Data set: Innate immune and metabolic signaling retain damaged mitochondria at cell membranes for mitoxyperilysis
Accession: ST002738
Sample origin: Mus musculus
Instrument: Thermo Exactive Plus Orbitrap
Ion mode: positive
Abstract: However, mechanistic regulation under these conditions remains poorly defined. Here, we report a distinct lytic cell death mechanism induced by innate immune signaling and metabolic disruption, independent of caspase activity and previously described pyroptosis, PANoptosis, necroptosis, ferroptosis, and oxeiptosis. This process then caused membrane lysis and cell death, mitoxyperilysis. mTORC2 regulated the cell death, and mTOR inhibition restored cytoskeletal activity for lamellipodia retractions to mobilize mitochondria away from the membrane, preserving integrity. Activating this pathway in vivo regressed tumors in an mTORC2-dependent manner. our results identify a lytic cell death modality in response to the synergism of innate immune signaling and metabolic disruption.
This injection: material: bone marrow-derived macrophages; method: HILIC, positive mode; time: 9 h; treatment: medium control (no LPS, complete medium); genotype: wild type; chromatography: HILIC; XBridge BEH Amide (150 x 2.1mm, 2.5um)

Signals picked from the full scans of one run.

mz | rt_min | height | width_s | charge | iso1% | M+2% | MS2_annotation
85.040 | 2.87 | 3.0e7 | 47 | - | - | - |
100.063 | 2.87 | 4.9e6 | 47 | - | - | - |
84.056 | 3.10 | 1.4e7 | 9 | - | - | - |
167.093 | 3.10 | 1.4e7 | 9 | 1 | 8 | 1 |
149.082 | 3.10 | 1.3e7 | 9 | 1 | 8 | - |
67.029 | 3.10 | 1.1e7 | 9 | 1 | 3 | - |
176.105 | 3.10 | 8.7e6 | 9 | 1 | 8 | - |
135.079 | 3.10 | 6.5e6 | 9 | 1 | 7 | - |
94.052 | 3.10 | 4.7e6 | 9 | - | - | - |
107.060 | 3.10 | 4.7e6 | 47 | - | - | - |
309.111 | 3.22 | 2.4e8 | 14 | 1 | 21 | 2 | C19H17O4+
331.093 | 3.22 | 3.7e7 | 16 | 1 | 20 | 2 |
354.169 | 3.22 | 2.0e7 | 14 | 1 | 23 | 3 | C21H24NO4+
163.039 | 3.22 | 1.3e7 | 16 | 1 | 9 | - |
382.200 | 3.22 | 7.1e6 | 19 | 1 | 27 | 4 |
251.070 | 3.22 | 4.7e6 | 16 | 1 | 18 | - |
639.197 | 3.22 | 3.8e6 | 14 | 1 | 43 | 10 |
84.056 | 3.29 | 7.1e6 | 14 | - | - | - |
100.063 | 3.29 | 5.0e6 | 14 | - | - | - |
67.029 | 3.29 | 5.0e6 | 14 | - | - | - |
684.200 | 3.49 | 8.5e6 | 9 | 1 | 59 | 39 |
610.182 | 3.52 | 5.9e7 | 12 | 1 | 57 | 34 |
638.214 | 3.52 | 4.0e6 | 12 | 1 | 55 | 33 |
663.452 | 3.56 | 3.2e7 | 9 | 1 | 45 | 9 |
708.509 | 3.56 | 2.1e7 | 9 | 1 | 48 | 11 |
536.165 | 3.56 | 1.5e7 | 9 | 1 | 39 | 22 |
685.433 | 3.56 | 1.2e7 | 9 | 1 | 45 | 10 |
680.477 | 3.56 | 7.8e6 | 9 | 1 | 47 | 10 |
736.541 | 3.56 | 7.0e6 | 11 | 1 | 47 | 13 |
538.144 | 3.60 | 3.8e6 | 7 | - | - | - |
334.177 | 3.72 | 2.5e7 | 7 | 1 | 17 | 31 |
84.056 | 3.72 | 4.8e6 | 11 | - | - | - |
149.082 | 3.72 | 4.6e6 | 18 | - | - | - |
67.029 | 3.72 | 3.9e6 | 18 | - | - | - |
113.060 | 3.75 | 9.1e6 | 9 | - | - | - |
323.145 | 3.75 | 8.3e6 | 9 | - | - | - |
265.104 | 3.75 | 6.0e6 | 7 | - | - | - |
346.221 | 3.75 | 4.9e6 | 9 | - | - | - |
318.190 | 3.75 | 4.7e6 | 9 | - | - | - |
430.242 | 3.83 | 1.5e8 | 9 | 1 | 23 | 3 | C21H36NO8+
357.213 | 3.83 | 8.9e6 | 11 | 2 | 40 | - |
323.127 | 3.83 | 5.8e6 | 7 | - | - | - | Pyranocoumarin, C20H18O4 [M+H]+
312.325 | 3.83 | 4.9e6 | 16 | 1 | 25 | - |
201.123 | 3.83 | 4.1e6 | 7 | - | - | - |
713.419 | 3.83 | 4.0e6 | 14 | 1 | 40 | 12 |
255.120 | 3.87 | 6.7e6 | 7 | - | - | - |
313.161 | 3.87 | 5.6e6 | 9 | - | - | - |
308.206 | 3.87 | 4.7e6 | 9 | - | - | - | C14H30NO6+
299.146 | 3.87 | 3.8e6 | 12 | - | - | - |
298.309 | 3.91 | 5.9e6 | 7 | - | - | - | C19H40NO+
85.040 | 3.95 | 2.6e7 | 12 | 1 | 3 | - |
100.063 | 3.95 | 4.6e6 | 9 | - | - | - |
114.055 | 3.98 | 5.3e6 | 7 | - | - | - | C5H8NO2+
170.117 | 3.98 | 4.8e6 | 9 | - | - | - |
203.139 | 4.02 | 1.8e7 | 9 | - | - | - | C9H19N2O3+
364.187 | 4.02 | 4.8e6 | 7 | - | - | - |
373.219 | 4.02 | 3.9e6 | 9 | - | - | - |
315.177 | 4.06 | 2.8e7 | 9 | 1 | 15 | - |
293.195 | 4.06 | 2.7e7 | 9 | 1 | 15 | - | C14H29O6+
269.135 | 4.06 | 2.4e7 | 9 | 1 | 12 | - | C12H22NaO5+
247.153 | 4.06 | 1.4e7 | 9 | 1 | 12 | - | C12H23O5+
113.060 | 4.06 | 1.0e7 | 9 | - | - | - |
338.253 | 4.06 | 9.7e6 | 9 | 1 | 16 | - | C16H36NO6+
292.211 | 4.06 | 9.3e6 | 9 | - | - | - |
393.285 | 4.10 | 1.8e7 | 9 | - | - | - |
301.161 | 4.10 | 1.8e7 | 16 | 1 | 15 | - |
421.316 | 4.10 | 1.8e7 | 9 | - | - | - |
279.179 | 4.10 | 1.6e7 | 16 | 1 | 14 | - | C13H27O6+
101.060 | 4.10 | 1.5e7 | 11 | 1 | 6 | - |
376.258 | 4.10 | 1.0e7 | 9 | - | - | - | C21H34N3O3+
449.348 | 4.10 | 8.5e6 | 9 | - | - | - |
310.221 | 4.10 | 7.5e6 | 9 | 1 | 14 | - | C14H32NO6+
296.206 | 4.10 | 4.9e6 | 16 | 1 | 17 | - |
257.135 | 4.14 | 2.6e7 | 9 | 1 | 11 | - | C11H22NaO5+
235.153 | 4.14 | 1.4e7 | 9 | 1 | 12 | 24 | C11H23O5+
280.211 | 4.14 | 7.3e6 | 9 | - | - | - |
243.120 | 4.17 | 1.6e7 | 16 | 1 | 9 | - | C10H20NaO5+
221.138 | 4.17 | 8.1e6 | 16 | - | - | - |
87.044 | 4.17 | 4.2e6 | 16 | 1 | 5 | - |
287.146 | 4.21 | 7.1e6 | 14 | 1 | 12 | - | C12H24NaO6+
324.237 | 4.21 | 7.0e6 | 16 | 1 | 13 | - | C15H34NO6+
172.133 | 4.25 | 2.6e7 | 9 | - | - | - | C9H17NO2 [M+H]+
220.146 | 4.25 | 1.3e7 | 14 | 1 | 10 | 29 |
265.164 | 4.25 | 5.5e6 | 16 | 1 | 9 | - | C12H25O6+
329.192 | 4.25 | 5.2e6 | 9 | 1 | 11 | - |
271.151 | 4.33 | 3.2e7 | 9 | 1 | 13 | - |
229.104 | 4.33 | 7.5e6 | 12 | 1 | 8 | - |
249.169 | 4.33 | 6.7e6 | 9 | - | - | - | C12H25O5+
294.227 | 4.33 | 5.8e6 | 9 | 1 | 14 | - | C14H32NO5+
207.122 | 4.33 | 3.9e6 | 12 | - | - | - |
185.115 | 4.37 | 2.9e7 | 159 | 1 | 9 | 1 |
109.101 | 4.41 | 9.1e6 | 9 | - | - | - | C8H13+
213.109 | 4.44 | 5.8e7 | 9 | 1 | 9 | - |
191.128 | 4.44 | 1.8e7 | 9 | 1 | 9 | - | C9H19O4+
236.185 | 4.44 | 9.2e6 | 9 | - | - | - |
115.075 | 4.44 | 5.5e6 | 16 | 1 | 7 | - | C6H11O2+
208.154 | 4.44 | 3.9e6 | 9 | - | - | - |
257.135 | 4.56 | 1.4e7 | 9 | 1 | 12 | - |
185.128 | 4.60 | 2.2e7 | 9 | 1 | 9 | - |
221.105 | 4.60 | 1.4e7 | 11 | 1 | 9 | 33 |
127.086 | 4.60 | 1.1e7 | 9 | - | - | - |
440.409 | 4.60 | 9.6e6 | 11 | 1 | 29 | - | C27H54NO3+
468.440 | 4.60 | 6.1e6 | 11 | 1 | 32 | - |
167.093 | 4.64 | 9.0e6 | 23 | - | - | - |
389.253 | 4.67 | 7.4e6 | 9 | 3 | 62 | - |
583.376 | 4.67 | 4.6e6 | 9 | 2 | 74 | - |
415.211 | 4.71 | 1.3e8 | 11 | 1 | 26 | 4 |
273.167 | 4.71 | 1.2e8 | 13 | 1 | 12 | 1 |
460.269 | 4.71 | 7.9e7 | 9 | 1 | 27 | 5 | C26H38NO6+
251.185 | 4.71 | 7.3e7 | 11 | 1 | 13 | - |
432.237 | 4.71 | 6.5e7 | 9 | 1 | 26 | 3 |
331.208 | 4.71 | 3.2e7 | 9 | 1 | 17 | - |
309.226 | 4.71 | 2.3e7 | 9 | 1 | 15 | - | C15H33O6+
437.192 | 4.71 | 2.1e7 | 11 | 1 | 26 | 3 |
488.300 | 4.71 | 1.6e7 | 9 | 1 | 30 | - |
441.787 | 4.71 | 1.4e7 | 9 | 2 | 51 | - |
119.085 | 4.71 | 1.4e7 | 11 | 1 | 12 | - |
296.242 | 4.71 | 1.2e7 | 11 | 1 | 13 | - |
294.860 | 4.71 | 8.2e6 | 7 | 3 | 43 | - |
846.438 | 4.71 | 7.4e6 | 9 | 1 | 52 | 15 |
281.138 | 4.71 | 6.4e6 | 20 | 1 | 16 | - | C15H21O5+
354.284 | 4.71 | 4.9e6 | 9 | 1 | 21 | - |
252.165 | 4.71 | 4.3e6 | 9 | - | - | - |
135.080 | 4.71 | 4.3e6 | 11 | 1 | 11 | - |
117.091 | 4.71 | 4.0e6 | 11 | - | - | - |
85.040 | 4.75 | 2.7e7 | 27 | - | - | - |
149.082 | 4.75 | 8.1e6 | 27 | - | - | - |
199.094 | 4.75 | 8.0e6 | 9 | 1 | 9 | - |
124.087 | 4.78 | 2.9e8 | 45 | - | - | - |
81.045 | 4.78 | 4.1e7 | 30 | - | - | - |
300.198 | 4.78 | 3.6e7 | 9 | 2 | 35 | - |
599.389 | 4.78 | 1.8e7 | 9 | 1 | 33 | 6 |
98.071 | 4.78 | 1.0e7 | 29 | - | - | - | C4H8N3+
99.055 | 4.78 | 9.0e6 | 29 | 1 | 4 | - | C4H7N2O+
67.029 | 4.78 | 7.0e6 | 13 | - | - | - |
139.074 | 4.78 | 6.8e6 | 16 | - | - | - |
358.258 | 4.78 | 5.5e6 | 9 | 1 | 18 | - |
107.060 | 4.78 | 4.3e6 | 43 | - | - | - |
246.181 | 4.82 | 4.2e6 | 9 | - | - | - |
201.123 | 4.82 | 4.1e6 | 9 | - | - | - |
360.237 | 4.86 | 7.3e6 | 9 | - | - | - | C18H34NO6+
243.120 | 4.86 | 4.0e6 | 9 | - | - | - |
316.211 | 4.90 | 4.2e8 | 9 | 1 | 18 | 1 | C16H30NO5+
199.144 | 4.90 | 1.1e7 | 11 | 1 | 9 | - | C10H19N2O2+
252.165 | 4.90 | 4.5e6 | 9 | 2 | 29 | - |
122.096 | 4.94 | 3.4e7 | 9 | 1 | 9 | - |
244.190 | 4.94 | 4.6e6 | 7 | - | - | - | C13H26NO3+
146.117 | 5.01 | 1.6e7 | 9 | - | - | - |
352.232 | 5.01 | 6.9e6 | 11 | 1 | 17 | - |
164.074 | 5.01 | 6.6e6 | 9 | - | - | - |
329.156 | 5.01 | 5.2e6 | 9 | 1 | 12 | - |
132.102 | 5.01 | 4.4e6 | 9 | - | - | - |
86.096 | 5.01 | 4.1e6 | 9 | - | - | - |
317.192 | 5.05 | 1.9e7 | 11 | 1 | 14 | - |
111.117 | 5.05 | 1.7e7 | 9 | 1 | 8 | - | C8H15+
295.211 | 5.05 | 1.2e7 | 11 | 1 | 14 | - | C14H31O6+
69.070 | 5.05 | 4.4e6 | 9 | - | - | - |
123.079 | 5.09 | 1.4e8 | 14 | 1 | 6 | - |
82.052 | 5.09 | 1.1e8 | 14 | 1 | 5 | 9 |
259.151 | 5.09 | 9.4e7 | 13 | 1 | 12 | 1 |
100.063 | 5.09 | 4.0e6 | 16 | - | - | - |
237.169 | 5.12 | 4.7e7 | 11 | 1 | 12 | - | C11H25O5+
282.227 | 5.12 | 1.1e7 | 11 | 1 | 12 | - |
215.125 | 5.16 | 3.1e8 | 7 | 1 | 10 | - |
316.211 | 5.16 | 1.3e8 | 9 | 1 | 17 | - | C16H30NO5+
193.143 | 5.16 | 9.9e7 | 7 | 1 | 10 | 2 |
187.144 | 5.16 | 9.1e7 | 7 | - | - | - |
238.201 | 5.16 | 3.0e7 | 7 | - | - | - |
117.091 | 5.16 | 2.1e7 | 7 | - | - | - | C6H13O2+
210.170 | 5.16 | 9.1e6 | 7 | - | - | - |
114.091 | 5.20 | 1.4e9 | 7 | - | - | - | C6H12NO+
201.159 | 5.20 | 1.9e8 | 7 | - | - | - |
245.135 | 5.20 | 1.1e8 | 7 | - | - | - |
215.175 | 5.20 | 6.5e7 | 7 | - | - | - |
154.122 | 5.20 | 6.3e7 | 9 | - | - | - | C9H16NO+
157.083 | 5.20 | 5.3e7 | 7 | - | - | - |
169.133 | 5.20 | 4.1e7 | 9 | - | - | - | C9H17N2O+
297.132 | 5.20 | 3.9e7 | 9 | - | - | - | C15H21O6+
179.128 | 5.20 | 3.7e7 | 9 | - | - | - |
223.154 | 5.20 | 3.6e7 | 9 | - | - | - |
476.263 | 5.20 | 2.9e7 | 7 | - | - | - |
431.205 | 5.20 | 2.2e7 | 9 | - | - | - |
453.187 | 5.20 | 1.8e7 | 7 | 1 | 24 | - |
303.177 | 5.20 | 1.6e7 | 7 | - | - | - |
103.075 | 5.20 | 1.0e7 | 7 | - | - | - |
176.105 | 5.20 | 8.5e6 | 13 | - | - | - |
183.149 | 5.20 | 8.3e6 | 7 | - | - | - |
231.170 | 5.20 | 6.3e6 | 7 | - | - | - |
97.065 | 5.20 | 6.1e6 | 9 | - | - | - |
233.117 | 5.20 | 5.4e6 | 11 | - | - | - |
410.274 | 5.20 | 4.9e6 | 9 | - | - | - |
429.190 | 5.20 | 4.8e6 | 11 | - | - | - |
118.065 | 5.20 | 4.6e6 | 9 | - | - | - |
445.240 | 5.20 | 4.3e6 | 9 | - | - | - |
187.094 | 5.24 | 2.8e7 | 7 | - | - | - |
231.120 | 5.24 | 1.4e7 | 7 | - | - | - |
175.034 | 5.24 | 8.0e6 | 7 | - | - | - |
102.055 | 5.24 | 4.3e6 | 9 | - | - | - |
217.104 | 5.27 | 2.0e8 | 9 | - | - | - |
321.130 | 5.27 | 9.1e7 | 9 | 1 | 17 | - |
195.123 | 5.27 | 1.8e7 | 7 | 1 | 9 | - |
299.148 | 5.27 | 1.4e7 | 9 | 1 | 15 | - | C15H23O6+
135.080 | 5.27 | 1.3e7 | 9 | 1 | 9 | - |
344.206 | 5.27 | 1.1e7 | 9 | - | - | - | C17H30NO6+
165.076 | 5.27 | 9.7e6 | 9 | - | - | - |
283.174 | 5.27 | 4.0e6 | 7 | - | - | - |
460.268 | 5.27 | 3.9e6 | 9 | 1 | 30 | - |
300.201 | 5.27 | 3.9e6 | 7 | - | - | - |
185.115 | 5.31 | 2.0e8 | 28 | 1 | 9 | 1 |
349.182 | 5.31 | 1.1e7 | 7 | - | - | - |
144.982 | 5.31 | 5.5e6 | 35 | - | - | - |
393.208 | 5.31 | 5.5e6 | 7 | - | - | - |
344.227 | 5.31 | 4.4e6 | 9 | - | - | - |
758.566 | 5.31 | 3.9e6 | 14 | 1 | 45 | - |
732.551 | 5.35 | 8.6e6 | 14 | 1 | 47 | 13 |
760.582 | 5.35 | 6.4e6 | 16 | 1 | 47 | 11 | PC 34:1, C42H82NO8P [M+H]+
173.078 | 5.39 | 8.1e7 | 9 | 1 | 7 | 1 |
151.096 | 5.39 | 7.2e6 | 9 | - | - | - |
123.055 | 5.43 | 4.5e8 | 12 | 1 | 8 | - | C6H7N2O+
104.992 | 5.43 | 1.2e7 | 21 | 1 | 2 | - |
124.052 | 5.43 | 3.8e6 | 12 | 1 | 7 | - |
85.076 | 5.54 | 5.8e6 | 26 | 1 | 4 | - |
156.138 | 5.78 | 4.5e8 | 14 | 1 | 10 | - |
167.092 | 5.97 | 9.7e6 | 30 | - | - | - |
94.052 | 5.97 | 3.9e6 | 21 | - | - | - |
82.052 | 6.04 | 1.0e8 | 41 | - | - | - |
84.055 | 6.04 | 8.7e6 | 14 | 1 | 3 | - |
67.029 | 6.04 | 6.2e6 | 32 | 1 | 3 | - |
123.079 | 6.08 | 1.4e8 | 41 | 1 | 7 | 2 |
81.045 | 6.08 | 4.3e7 | 32 | 1 | 4 | 1 |
85.040 | 6.08 | 2.5e7 | 30 | 1 | 3 | 5 |
98.071 | 6.08 | 1.1e7 | 32 | 1 | 4 | - | C4H8N3+
99.055 | 6.08 | 1.0e7 | 32 | 1 | 4 | - | C4H7N2O+
176.105 | 6.08 | 8.4e6 | 23 | 1 | 7 | 7 |
149.082 | 6.08 | 7.5e6 | 30 | - | - | - |
179.092 | 6.08 | 7.4e6 | 32 | 1 | 7 | - | C8H11N4O+
139.074 | 6.08 | 6.0e6 | 32 | - | - | - |
60.045 | 6.08 | 5.9e6 | 51 | - | - | - |
135.079 | 6.08 | 5.5e6 | 23 | - | - | - |
101.071 | 6.08 | 4.8e6 | 53 | - | - | - |
100.063 | 6.08 | 4.6e6 | 30 | - | - | - |
161.082 | 6.08 | 4.1e6 | 30 | - | - | - |
125.090 | 6.12 | 1.5e7 | 41 | 1 | 2 | - |
163.098 | 6.12 | 1.4e7 | 41 | 1 | 9 | - |
272.266 | 6.12 | 4.6e6 | 35 | - | - | - |
187.144 | 6.58 | 1.7e8 | 18 | 1 | 10 | - |
70.065 | 6.62 | 4.3e6 | 169 | - | - | - |
81.045 | 6.70 | 4.6e7 | 44 | - | - | - |
83.060 | 6.70 | 1.0e7 | 53 | 1 | 5 | - | C4H7N2+
99.055 | 6.70 | 9.8e6 | 44 | - | - | - |
139.074 | 6.70 | 9.5e6 | 9 | 1 | 6 | - |
140.082 | 6.70 | 8.3e6 | 44 | 1 | 6 | - | C6H10N3O+
98.047 | 6.70 | 3.9e6 | 44 | 1 | 4 | - |
176.105 | 6.77 | 6.1e6 | 18 | 1 | 9 | - |
135.079 | 6.77 | 4.3e6 | 18 | - | - | - |
271.262 | 6.81 | 2.3e7 | 44 | 1 | 19 | 2 | C17H35O2+
167.093 | 6.81 | 8.5e6 | 21 | 1 | 8 | - |
179.093 | 6.81 | 6.1e6 | 44 | 1 | 8 | - | C8H11N4O+
297.278 | 6.81 | 6.0e6 | 46 | 1 | 19 | 2 |
124.087 | 6.96 | 2.2e8 | 44 | - | - | - |
123.079 | 6.96 | 1.4e8 | 44 | 1 | 7 | - |
82.052 | 6.96 | 1.0e8 | 44 | 1 | 5 | 10 |
85.040 | 6.96 | 2.5e7 | 46 | 1 | 4 | 5 |
98.071 | 6.96 | 1.0e7 | 44 | - | - | - | C4H8N3+
149.082 | 6.96 | 9.5e6 | 23 | 1 | 7 | - |
67.029 | 6.96 | 8.0e6 | 9 | 1 | 3 | - |
60.045 | 6.96 | 7.1e6 | 30 | 1 | 5 | - |
107.060 | 6.96 | 4.8e6 | 23 | 1 | 7 | 2 |
84.056 | 7.47 | 5.2e6 | 14 | - | - | - |
167.093 | 7.47 | 5.2e6 | 39 | - | - | - |
124.087 | 7.51 | 1.9e8 | 39 | - | - | - |
123.079 | 7.51 | 1.2e8 | 37 | 1 | 7 | 2 |
81.045 | 7.51 | 4.4e7 | 30 | 1 | 5 | 2 |
85.040 | 7.51 | 2.8e7 | 14 | - | - | - |
98.071 | 7.51 | 1.2e7 | 14 | 1 | 4 | - | C4H8N3+
99.055 | 7.51 | 1.1e7 | 14 | 1 | 4 | - |
139.074 | 7.51 | 6.0e6 | 12 | 1 | 7 | 3 |
149.082 | 7.51 | 5.1e6 | 28 | 1 | 8 | - |
100.063 | 7.51 | 4.5e6 | 12 | - | - | - |
67.029 | 7.51 | 4.3e6 | 12 | - | - | - |
83.056 | 7.54 | 3.9e6 | 39 | - | - | - |
176.106 | 7.74 | 4.1e6 | 14 | - | - | - |
217.104 | 7.93 | 9.8e6 | 28 | 1 | 8 | 1 |
355.062 | 7.97 | 1.1e7 | 12 | 1 | 22 | 4 |
173.078 | 8.08 | 9.1e6 | 32 | 1 | 6 | - |
124.059 | 8.40 | 5.4e6 | 58 | 1 | 4 | - |
298.096 | 8.79 | 2.2e7 | 22 | 1 | 11 | 4 | 5'-methylthioadenosine, C11H15N5O3S [M+H]+
123.079 | 8.99 | 1.1e7 | 14 | 1 | 7 | - |
82.945 | 9.11 | 6.4e6 | 117 | - | - | - |
80.948 | 9.15 | 1.9e7 | 117 | - | - | - |
185.115 | 9.27 | 1.2e8 | 116 | 1 | 9 | 1 |
357.087 | 9.27 | 1.9e7 | 12 | 1 | 17 | 4 |
160.043 | 9.31 | 2.4e7 | 14 | 1 | 7 | 4 |
335.105 | 9.31 | 1.8e7 | 14 | 1 | 16 | 4 | Penicillin G, C16H18N2O4S [M+H]+
380.163 | 9.31 | 1.5e7 | 17 | 1 | 19 | 3 | C18H26N3O4S+
176.071 | 9.31 | 1.1e7 | 14 | 1 | 11 | - | C10H10NO2+
104.992 | 9.79 | 7.3e6 | 29 | 1 | 2 | - |
732.551 | 9.94 | 4.0e6 | 9 | 1 | 41 | - |
170.081 | 10.14 | 2.4e7 | 50 | 1 | 9 | 1 | C8H11NO3 [M+H]+
152.070 | 10.14 | 4.0e6 | 50 | 1 | 9 | - | C8H10NO2+
703.572 | 10.34 | 1.6e8 | 14 | 1 | 44 | 10 |
725.554 | 10.34 | 2.2e7 | 12 | 1 | 40 | 9 |
184.073 | 10.34 | 5.2e6 | 14 | 1 | 6 | - |
701.557 | 10.34 | 4.5e6 | 12 | 1 | 41 | - |
689.556 | 10.38 | 4.7e6 | 12 | 1 | 40 | 11 |
426.357 | 10.38 | 4.5e6 | 9 | 1 | 27 | - | C25H48NO4+
675.541 | 10.42 | 1.0e7 | 12 | 1 | 40 | 8 | SM 32:1;O2, C37H75N2O6P [M+H]+
400.341 | 10.50 | 1.7e7 | 12 | 1 | 26 | 2 | C23H46NO4+
813.681 | 10.70 | 5.9e6 | 14 | 1 | 51 | 11 | SM 42:2;O2, C47H93N2O6P [M+H]+
627.533 | 10.73 | 7.8e6 | 12 | 1 | 45 | - |
731.604 | 10.73 | 6.5e6 | 14 | 1 | 43 | 10 | SM 36:1;O2, C41H83N2O6P [M+H]+
466.328 | 10.73 | 5.4e6 | 12 | 1 | 30 | - | C23H48NO6P [M+H]+
184.073 | 10.77 | 6.3e6 | 16 | 1 | 6 | - |
703.572 | 10.81 | 1.7e8 | 14 | 1 | 44 | 9 |
464.313 | 10.81 | 6.4e6 | 9 | 1 | 22 | - | C23H47NO6P+
725.554 | 10.81 | 4.9e6 | 12 | 1 | 35 | 11 |
242.284 | 10.85 | 6.5e8 | 21 | 1 | 17 | 1 | C16H36N+
519.537 | 10.85 | 9.4e6 | 25 | 1 | 36 | 34 |
675.540 | 10.85 | 7.9e6 | 9 | 1 | 39 | 8 | SM 32:1;O2, C37H75N2O6P [M+H]+
689.556 | 10.85 | 4.1e6 | 12 | 1 | 43 | 10 |
762.524 | 10.85 | 3.9e6 | 30 | 1 | 41 | 12 |
524.370 | 10.89 | 5.5e7 | 11 | 1 | 28 | 4 | LPC 18:0, C26H54NO7P [M+H]+
438.297 | 10.89 | 1.5e7 | 9 | 1 | 22 | 3 | LPE O-16:1, C21H44NO6P [M+H]+
491.506 | 10.89 | 1.3e7 | 18 | 1 | 32 | 32 |
603.533 | 10.89 | 7.2e6 | 11 | 1 | 40 | - | C39H72O5 [M+H-H2O]+
284.330 | 10.93 | 8.7e6 | 11 | 1 | 21 | - | C19H42N+
522.355 | 10.96 | 3.4e7 | 9 | 1 | 27 | - |
577.517 | 10.96 | 5.1e6 | 14 | 1 | 38 | 8 | C37H69O4+
790.556 | 10.96 | 4.3e6 | 54 | 1 | 51 | 15 |
510.354 | 10.96 | 4.1e6 | 9 | 1 | 30 | - |
214.252 | 11.00 | 6.5e8 | 21 | 1 | 15 | 1 |
228.268 | 11.00 | 1.2e8 | 21 | 1 | 16 | 1 | C15H34N+
463.474 | 11.00 | 2.0e7 | 11 | 1 | 28 | 31 |
496.339 | 11.04 | 1.1e8 | 9 | 1 | 25 | 4 | LPC 16:0, C24H50NO7P [M+H]+
518.321 | 11.04 | 8.8e6 | 9 | 1 | 23 | - | LPC 16:0, C24H50NO7P [M+Na]+
508.375 | 11.04 | 8.0e6 | 9 | 1 | 26 | - |
482.323 | 11.08 | 1.9e7 | 11 | 1 | 25 | 3 |
504.305 | 11.08 | 4.3e6 | 9 | 1 | 24 | - |
494.323 | 11.12 | 7.1e6 | 9 | 1 | 26 | - |
480.307 | 11.12 | 4.8e6 | 12 | 1 | 23 | - |
482.359 | 11.15 | 1.3e7 | 9 | 1 | 26 | - |
82.945 | 11.19 | 3.9e6 | 104 | - | - | - |
200.237 | 11.23 | 6.6e7 | 23 | 1 | 14 | 1 | C13H30N+
468.308 | 11.23 | 8.7e6 | 9 | 1 | 26 | - | LPC 14:0, C22H46NO7P [M+H]+
454.292 | 11.23 | 7.0e6 | 9 | 1 | 20 | - | LPE 16:0, C21H44NO7P [M+H]+
524.370 | 11.27 | 1.3e7 | 10 | 1 | 29 | - | LPC 18:0, C26H54NO7P [M+H]+
438.297 | 11.31 | 5.9e6 | 10 | 1 | 23 | - | LPE O-16:1, C21H44NO6P [M+H]+
496.339 | 11.39 | 3.4e7 | 10 | 1 | 27 | 4 | LPC 16:0, C24H50NO7P [M+H]+
286.310 | 11.43 | 5.8e6 | 12 | 1 | 18 | - |
339.288 | 11.43 | 4.6e6 | 12 | 1 | 21 | - | C21H40O4 [M+H-H2O]+
300.289 | 11.47 | 1.4e7 | 14 | 1 | 20 | 2 |
282.278 | 11.47 | 7.4e6 | 14 | 1 | 19 | 2 |
482.323 | 11.47 | 6.5e6 | 10 | 1 | 24 | - |
130.159 | 11.63 | 1.7e7 | 12 | 1 | 9 | - |
192.174 | 11.71 | 1.1e8 | 12 | 1 | 14 | 1 |
272.185 | 11.71 | 2.9e7 | 12 | 1 | 15 | - | C14H26NO4+
583.323 | 11.75 | 7.2e6 | 12 | 1 | 30 | 5 |
623.314 | 11.75 | 3.8e6 | 12 | 1 | 31 | 7 |
182.103 | 11.83 | 1.2e7 | 24 | 1 | 7 | - |
159.028 | 11.83 | 4.9e6 | 24 | - | - | - |
138.049 | 11.87 | 2.2e7 | 26 | 1 | 2 | - |
180.159 | 11.91 | 5.0e6 | 395 | - | - | - |
248.221 | 11.95 | 2.0e7 | 12 | 1 | 14 | - | C13H30NO3+
137.046 | 11.99 | 4.1e8 | 26 | - | - | - |
107.070 | 11.99 | 2.1e7 | 398 | 1 | 5 | - | C4H11O3+
138.043 | 11.99 | 5.7e6 | 19 | 1 | 5 | - |
163.133 | 12.02 | 9.7e7 | 400 | 1 | 0 | 1 |
164.136 | 12.02 | 8.6e6 | 395 | 1 | 7 | - |
155.974 | 12.06 | 1.2e7 | 9 | 1 | 4 | 11 |
98.512 | 12.06 | 8.6e6 | 9 | - | - | - |
197.001 | 12.06 | 6.3e6 | 9 | - | - | - |
172.956 | 12.06 | 5.5e6 | 9 | - | - | - |
131.930 | 12.06 | 4.4e6 | 9 | - | - | - |
110.020 | 12.06 | 4.3e6 | 9 | - | - | - |
415.210 | 12.10 | 6.1e6 | 17 | 1 | 26 | - |
460.268 | 12.10 | 5.6e6 | 17 | 1 | 26 | - | C26H38NO6+
473.264 | 12.10 | 5.3e6 | 14 | 1 | 27 | - |
113.034 | 12.10 | 5.3e6 | 26 | - | - | - |
142.159 | 12.18 | 4.0e6 | 9 | 1 | 9 | - | C9H20N+
160.133 | 12.22 | 1.0e7 | 9 | 1 | 9 | - |
268.103 | 12.30 | 2.1e8 | 21 | 1 | 11 | 1 | C10H13N5O4 [M+H]+
114.066 | 12.30 | 7.9e7 | 21 | - | - | - |
136.062 | 12.30 | 1.6e7 | 21 | 1 | 5 | - | C5H6N5+
138.128 | 12.46 | 5.3e6 | 17 | 1 | 9 | - | C9H16N+
153.041 | 12.58 | 6.5e6 | 19 | 1 | 5 | - |
155.974 | 12.66 | 2.3e7 | 10 | - | - | - |
98.512 | 12.66 | 1.4e7 | 10 | - | - | - |
197.001 | 12.66 | 1.2e7 | 10 | - | - | - |
172.956 | 12.66 | 1.2e7 | 10 | - | - | - |
146.117 | 12.66 | 1.0e7 | 12 | 1 | 8 | - |
131.930 | 12.66 | 9.7e6 | 10 | - | - | - |
110.020 | 12.66 | 6.8e6 | 10 | - | - | - |
173.985 | 12.66 | 4.1e6 | 10 | - | - | - |
220.118 | 12.74 | 5.5e7 | 22 | 1 | 10 | 1 | pantothenic acid, C9H17NO5 [M+H]+
339.288 | 12.74 | 4.7e6 | 10 | 1 | 22 | - | C21H39O3+
171.149 | 12.82 | 4.8e8 | 10 | 1 | 10 | - | C9H19N2O+
154.122 | 12.82 | 1.4e7 | 10 | 1 | 10 | - | C9H16NO+
583.323 | 12.82 | 8.9e6 | 10 | 1 | 26 | - |
377.267 | 12.82 | 7.9e6 | 10 | - | - | - |
265.178 | 12.82 | 4.7e6 | 10 | 1 | 13 | 30 |
